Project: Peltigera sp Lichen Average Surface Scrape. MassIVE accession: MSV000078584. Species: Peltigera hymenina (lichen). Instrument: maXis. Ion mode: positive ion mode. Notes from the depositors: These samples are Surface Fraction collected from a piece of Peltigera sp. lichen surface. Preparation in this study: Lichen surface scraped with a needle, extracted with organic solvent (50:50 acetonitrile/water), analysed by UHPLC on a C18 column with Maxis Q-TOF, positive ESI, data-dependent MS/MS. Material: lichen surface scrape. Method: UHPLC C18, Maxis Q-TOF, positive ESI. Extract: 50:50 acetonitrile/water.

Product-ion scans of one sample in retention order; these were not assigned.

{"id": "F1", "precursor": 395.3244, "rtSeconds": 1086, "masses": [187.140, 197.128, 253.087, 253.193, 269.188, 311.232, 375.288, 377.325, 393.208, 395.330], "heights": [10, 9, 8, 11, 16, 11, 13, 11, 100, 24]}

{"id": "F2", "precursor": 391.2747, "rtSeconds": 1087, "masses": [109.028, 149.020, 171.126, 239.818, 265.185, 290.718, 306.312, 335.852, 351.000, 375.301], "heights": [70, 74, 83, 88, 72, 81, 74, 74, 74, 100]}

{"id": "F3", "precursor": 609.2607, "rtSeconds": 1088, "masses": [436.332, 476.213, 487.196, 531.237, 549.242, 550.255, 551.256, 559.230, 591.251, 609.266], "heights": [12, 11, 8, 9, 10, 8, 8, 12, 8, 100]}

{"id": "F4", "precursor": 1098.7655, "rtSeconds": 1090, "masses": [436.337, 437.340, 438.346, 467.294, 645.235, 685.437, 686.361, 686.435, 771.879, 1098.777], "heights": [100, 28, 8, 3, 3, 27, 3, 16, 3, 9]}

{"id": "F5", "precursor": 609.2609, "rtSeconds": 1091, "masses": [443.312, 485.233, 503.243, 515.239, 531.244, 532.246, 549.246, 550.254, 559.230, 591.254], "heights": [52, 72, 90, 77, 72, 80, 53, 100, 77, 54]}

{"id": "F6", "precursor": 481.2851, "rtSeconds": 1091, "masses": [321.320, 322.325, 355.226, 356.228, 461.423, 462.427, 464.324, 479.283, 479.349, 479.436], "heights": [3, 3, 6, 3, 3, 3, 3, 3, 100, 9]}

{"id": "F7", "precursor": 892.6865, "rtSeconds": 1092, "masses": [436.339, 437.342, 438.344, 479.345, 481.292, 482.293], "heights": [100, 25, 6, 2, 13, 3]}

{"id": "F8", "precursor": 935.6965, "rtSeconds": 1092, "masses": [436.340, 437.339, 476.319, 479.350, 480.352, 481.288, 481.355, 482.294, 482.363, 523.338], "heights": [9, 4, 2, 100, 35, 14, 8, 6, 3, 3]}

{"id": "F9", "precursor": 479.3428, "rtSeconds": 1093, "masses": [168.066, 461.426, 462.432, 463.423, 476.324, 477.269, 477.292, 477.301, 477.330, 477.419], "heights": [51, 100, 82, 59, 64, 52, 60, 55, 88, 56]}

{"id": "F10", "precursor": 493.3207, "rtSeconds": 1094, "masses": [121.104, 167.141, 204.201, 263.235, 475.326, 490.330, 491.313, 491.374, 491.406, 493.327], "heights": [6, 7, 6, 8, 8, 6, 32, 9, 9, 100]}

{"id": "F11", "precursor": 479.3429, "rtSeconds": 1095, "masses": [217.103, 321.329, 322.317, 421.364, 423.377, 459.392, 461.427, 476.318, 477.257, 477.308], "heights": [92, 32, 58, 50, 35, 37, 100, 39, 68, 97]}

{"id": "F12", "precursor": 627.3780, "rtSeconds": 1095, "masses": [325.210, 465.232, 465.346, 467.215, 492.223, 493.260, 503.253, 538.261, 625.266, 627.386], "heights": [27, 11, 10, 11, 15, 15, 12, 26, 88, 100]}

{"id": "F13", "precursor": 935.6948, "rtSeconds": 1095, "masses": [325.216, 436.338, 467.301, 475.318, 477.312, 479.346, 480.351, 481.300, 481.365, 935.706], "heights": [8, 8, 10, 17, 7, 100, 25, 12, 22, 11]}

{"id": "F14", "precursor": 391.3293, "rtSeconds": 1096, "masses": [157.100, 159.114, 225.161, 253.191, 283.241, 293.234, 307.240, 325.211, 376.318, 389.299], "heights": [61, 44, 31, 64, 32, 32, 35, 100, 30, 46]}

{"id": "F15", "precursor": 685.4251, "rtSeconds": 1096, "masses": [217.102, 254.152, 279.089, 298.061, 374.192, 648.494, 682.549, 683.366, 683.429, 685.433], "heights": [13, 4, 5, 4, 4, 5, 5, 6, 5, 100]}

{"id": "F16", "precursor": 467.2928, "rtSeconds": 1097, "masses": [161.092, 189.166, 193.159, 249.171, 285.175, 315.210, 407.714, 421.317, 447.290, 465.300], "heights": [16, 18, 17, 17, 21, 16, 22, 18, 22, 100]}

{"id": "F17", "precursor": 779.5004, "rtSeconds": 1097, "masses": [184.071, 293.127, 309.203, 325.209, 326.219, 399.303, 613.411, 673.516, 777.463, 779.508], "heights": [37, 11, 13, 17, 17, 9, 9, 11, 12, 100]}

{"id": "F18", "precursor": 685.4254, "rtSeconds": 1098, "masses": [173.081, 202.121, 208.064, 486.424, 507.357, 542.963, 671.623, 682.424, 683.477, 685.434], "heights": [10, 8, 7, 8, 9, 8, 9, 11, 9, 100]}

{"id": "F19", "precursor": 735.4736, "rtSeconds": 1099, "masses": [217.108, 218.914, 226.947, 236.149, 325.201, 421.228, 423.228, 474.373, 498.378, 732.455], "heights": [59, 57, 55, 78, 95, 63, 56, 100, 56, 60]}

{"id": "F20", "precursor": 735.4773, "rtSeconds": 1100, "masses": [313.267, 316.169, 474.379, 481.398, 689.228, 732.485, 733.396, 733.463, 733.566, 735.485], "heights": [8, 7, 15, 8, 8, 11, 8, 8, 9, 100]}

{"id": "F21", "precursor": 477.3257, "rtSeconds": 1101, "masses": [191.088, 209.113, 245.115, 321.330, 369.855, 421.351, 461.426, 462.431, 474.791, 475.309], "heights": [18, 18, 18, 45, 19, 34, 100, 24, 20, 23]}

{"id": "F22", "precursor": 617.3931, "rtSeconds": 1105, "masses": [217.102, 359.147, 492.699, 549.311, 584.374, 614.235, 614.369, 615.127, 615.430, 615.564], "heights": [79, 44, 61, 47, 59, 46, 50, 58, 100, 50]}

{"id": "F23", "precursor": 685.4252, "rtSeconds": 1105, "masses": [207.066, 217.107, 217.153, 617.402, 618.398, 620.406, 682.475, 682.575, 683.396, 685.435], "heights": [10, 11, 9, 26, 18, 10, 9, 11, 24, 100]}

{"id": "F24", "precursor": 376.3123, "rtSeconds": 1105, "masses": [95.088, 121.104, 124.987, 156.971, 210.101, 211.144, 261.300, 329.233, 371.092, 376.315], "heights": [6, 7, 5, 7, 6, 7, 6, 6, 6, 100]}

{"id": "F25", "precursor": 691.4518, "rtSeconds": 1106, "masses": [171.155, 184.920, 226.940, 333.164, 472.253, 501.333, 687.417, 688.579, 689.454, 691.459], "heights": [7, 8, 9, 7, 8, 7, 9, 7, 14, 100]}

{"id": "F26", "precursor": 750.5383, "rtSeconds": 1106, "masses": [142.173, 226.949, 233.189, 301.175, 590.471, 594.274, 617.398, 618.411, 709.383, 750.549], "heights": [11, 15, 11, 11, 12, 11, 16, 15, 11, 100]}

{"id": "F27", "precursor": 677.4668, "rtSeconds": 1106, "masses": [96.094, 270.972, 277.210, 301.155, 331.196, 525.316, 540.322, 577.250, 665.888, 675.398], "heights": [93, 79, 80, 84, 84, 82, 85, 93, 80, 100]}

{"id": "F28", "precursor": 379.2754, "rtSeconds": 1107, "masses": [136.112, 161.145, 250.734, 305.025, 313.222, 332.825, 374.874, 376.316, 377.322, 379.279], "heights": [6, 4, 4, 3, 6, 3, 4, 11, 15, 100]}

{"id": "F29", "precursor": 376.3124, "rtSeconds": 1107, "masses": [183.127, 195.061, 222.918, 231.765, 251.043, 251.778, 340.178, 346.851, 374.339, 376.316], "heights": [3, 4, 3, 3, 3, 4, 4, 4, 4, 100]}

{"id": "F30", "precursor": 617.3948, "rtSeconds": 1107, "masses": [133.101, 203.050, 217.104, 277.183, 379.687, 477.552, 614.405, 615.408, 615.476, 617.399], "heights": [5, 8, 12, 5, 6, 5, 8, 8, 6, 100]}

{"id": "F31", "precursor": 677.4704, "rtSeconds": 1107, "masses": [147.111, 190.911, 202.254, 217.144, 367.201, 471.318, 529.212, 650.767, 675.441, 675.656], "heights": [79, 80, 75, 75, 86, 77, 94, 79, 96, 100]}

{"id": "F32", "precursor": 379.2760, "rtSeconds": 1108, "masses": [200.936, 319.169, 319.358, 335.112, 340.203, 376.322, 377.192, 377.268, 377.318, 379.280], "heights": [9, 7, 8, 7, 8, 22, 7, 8, 41, 100]}

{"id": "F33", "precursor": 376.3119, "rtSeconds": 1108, "masses": [121.094, 249.040, 326.676, 345.336, 356.412, 358.282, 370.133, 374.161, 374.210, 376.315], "heights": [6, 7, 7, 6, 6, 6, 6, 6, 7, 100]}

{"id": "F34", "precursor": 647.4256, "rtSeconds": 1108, "masses": [157.128, 173.081, 184.073, 217.103, 218.101, 333.264, 379.285, 415.239, 451.249, 647.428], "heights": [7, 16, 11, 17, 9, 7, 7, 7, 7, 100]}

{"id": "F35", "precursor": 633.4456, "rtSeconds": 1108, "masses": [158.962, 173.076, 313.273, 362.924, 498.675, 540.973, 630.159, 631.108, 631.166, 633.452], "heights": [8, 14, 8, 11, 7, 7, 8, 7, 10, 100]}

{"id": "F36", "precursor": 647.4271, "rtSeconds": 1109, "masses": [90.979, 97.101, 173.081, 184.067, 217.107, 218.110, 265.142, 461.345, 644.542, 647.431], "heights": [5, 5, 5, 8, 10, 6, 6, 5, 5, 100]}

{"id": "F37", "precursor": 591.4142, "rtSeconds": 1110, "masses": [175.132, 217.101, 253.199, 393.354, 411.361, 412.364, 413.367, 429.373, 589.424, 591.422], "heights": [7, 7, 6, 8, 100, 22, 7, 11, 50, 11]}

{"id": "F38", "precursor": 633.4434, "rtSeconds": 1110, "masses": [158.960, 211.025, 226.950, 252.881, 279.165, 317.171, 443.394, 563.347, 588.600, 633.452], "heights": [13, 10, 23, 11, 11, 12, 11, 12, 11, 100]}

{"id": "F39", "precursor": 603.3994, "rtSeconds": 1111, "masses": [158.962, 166.205, 173.080, 174.079, 226.947, 515.303, 572.393, 600.388, 601.387, 603.407], "heights": [18, 8, 33, 12, 9, 10, 8, 17, 9, 100]}

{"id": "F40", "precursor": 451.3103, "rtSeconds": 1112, "masses": [173.072, 217.104, 225.100, 246.979, 391.337, 395.331, 436.337, 448.311, 449.226, 449.306], "heights": [43, 30, 31, 31, 36, 31, 36, 38, 57, 100]}

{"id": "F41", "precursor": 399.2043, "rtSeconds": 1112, "masses": [96.006, 108.087, 135.118, 178.072, 211.174, 257.186, 331.255, 381.315, 397.280, 399.210], "heights": [9, 10, 9, 10, 9, 10, 9, 9, 13, 100]}

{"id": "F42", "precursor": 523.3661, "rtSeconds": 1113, "masses": [50.898, 107.969, 173.080, 255.147, 337.270, 479.337, 479.355, 481.365, 483.361, 520.374], "heights": [55, 57, 100, 66, 91, 74, 87, 91, 77, 66]}

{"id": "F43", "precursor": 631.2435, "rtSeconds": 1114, "masses": [158.964, 217.106, 226.952, 498.908, 537.230, 629.188, 629.196, 629.399, 629.445, 631.251], "heights": [15, 17, 13, 21, 15, 15, 17, 62, 23, 100]}

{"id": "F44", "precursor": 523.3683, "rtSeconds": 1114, "masses": [234.144, 305.133, 337.269, 371.165, 425.278, 455.314, 481.354, 521.281, 521.343, 523.374], "heights": [10, 11, 13, 10, 11, 14, 18, 14, 15, 100]}

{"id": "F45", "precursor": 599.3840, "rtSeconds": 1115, "masses": [58.016, 136.105, 146.121, 173.079, 197.133, 329.244, 388.943, 557.411, 562.371, 597.385], "heights": [63, 56, 56, 100, 58, 58, 61, 92, 67, 74]}

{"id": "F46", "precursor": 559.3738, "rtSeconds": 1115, "masses": [181.126, 217.108, 320.206, 490.109, 515.307, 517.337, 539.398, 543.399, 557.432, 559.381], "heights": [8, 8, 6, 8, 7, 9, 6, 7, 11, 100]}

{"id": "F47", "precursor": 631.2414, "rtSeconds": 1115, "masses": [173.079, 217.100, 476.236, 537.225, 563.358, 563.400, 582.213, 628.888, 629.399, 631.251], "heights": [9, 8, 6, 8, 8, 6, 9, 6, 100, 16]}

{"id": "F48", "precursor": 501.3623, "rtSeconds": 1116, "masses": [168.939, 172.070, 226.945, 243.935, 269.154, 312.288, 424.350, 437.242, 461.309, 499.339], "heights": [28, 24, 67, 26, 25, 25, 26, 40, 24, 100]}

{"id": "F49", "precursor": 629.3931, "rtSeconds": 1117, "masses": [173.072, 217.100, 323.151, 343.189, 537.232, 545.327, 584.293, 626.618, 627.468, 629.400], "heights": [7, 5, 4, 4, 4, 4, 4, 4, 4, 100]}

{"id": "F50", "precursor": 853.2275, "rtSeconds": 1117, "masses": [147.047, 160.830, 209.125, 226.950, 287.161, 397.167, 416.240, 511.281, 650.241, 851.554], "heights": [71, 68, 85, 100, 65, 67, 67, 89, 72, 69]}

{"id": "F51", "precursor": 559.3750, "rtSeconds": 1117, "masses": [148.989, 226.955, 301.055, 393.467, 512.281, 515.502, 517.318, 556.487, 557.378, 559.381], "heights": [8, 10, 7, 8, 8, 7, 8, 8, 10, 100]}

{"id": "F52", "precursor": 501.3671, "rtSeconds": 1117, "masses": [110.105, 200.932, 226.948, 255.138, 269.230, 367.230, 410.267, 442.294, 499.343, 499.377], "heights": [35, 34, 100, 33, 38, 36, 33, 36, 84, 86]}

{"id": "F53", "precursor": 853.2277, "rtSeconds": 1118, "masses": [217.101, 226.961, 296.980, 308.148, 380.200, 388.833, 399.204, 524.375, 527.346, 537.126], "heights": [80, 100, 62, 62, 72, 62, 63, 66, 80, 67]}

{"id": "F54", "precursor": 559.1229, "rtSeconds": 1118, "masses": [131.095, 135.085, 226.949, 358.096, 419.323, 518.328, 521.400, 557.220, 557.344, 559.128], "heights": [4, 4, 5, 4, 4, 4, 5, 4, 5, 100]}

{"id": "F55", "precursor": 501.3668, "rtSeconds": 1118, "masses": [226.946, 274.846, 320.861, 367.135, 378.413, 437.238, 465.943, 499.104, 499.285, 499.356], "heights": [91, 65, 54, 58, 66, 64, 63, 55, 56, 100]}

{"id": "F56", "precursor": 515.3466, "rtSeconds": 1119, "masses": [217.095, 281.058, 301.142, 320.057, 381.198, 474.310, 478.302, 501.067, 510.926, 513.343], "heights": [54, 57, 65, 62, 74, 66, 58, 57, 81, 100]}

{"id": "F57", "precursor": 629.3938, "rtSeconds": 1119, "masses": [173.087, 203.053, 217.099, 341.364, 467.351, 559.118, 561.137, 582.115, 626.397, 629.400], "heights": [1, 2, 2, 2, 1, 2, 1, 1, 1, 100]}

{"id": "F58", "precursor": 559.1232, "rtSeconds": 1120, "masses": [145.096, 209.117, 236.134, 299.065, 331.287, 415.816, 539.386, 556.369, 557.371, 559.130], "heights": [3, 5, 3, 3, 3, 3, 3, 3, 5, 100]}

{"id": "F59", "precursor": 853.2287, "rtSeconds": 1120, "masses": [131.005, 158.964, 226.944, 307.194, 417.286, 422.179, 508.111, 523.393, 589.252, 853.241], "heights": [7, 7, 11, 9, 7, 8, 7, 8, 7, 100]}

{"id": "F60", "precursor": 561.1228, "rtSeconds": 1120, "masses": [142.064, 266.148, 284.155, 301.171, 303.132, 336.922, 499.698, 559.131, 559.377, 561.128], "heights": [3, 3, 3, 5, 3, 4, 3, 100, 55, 53]}
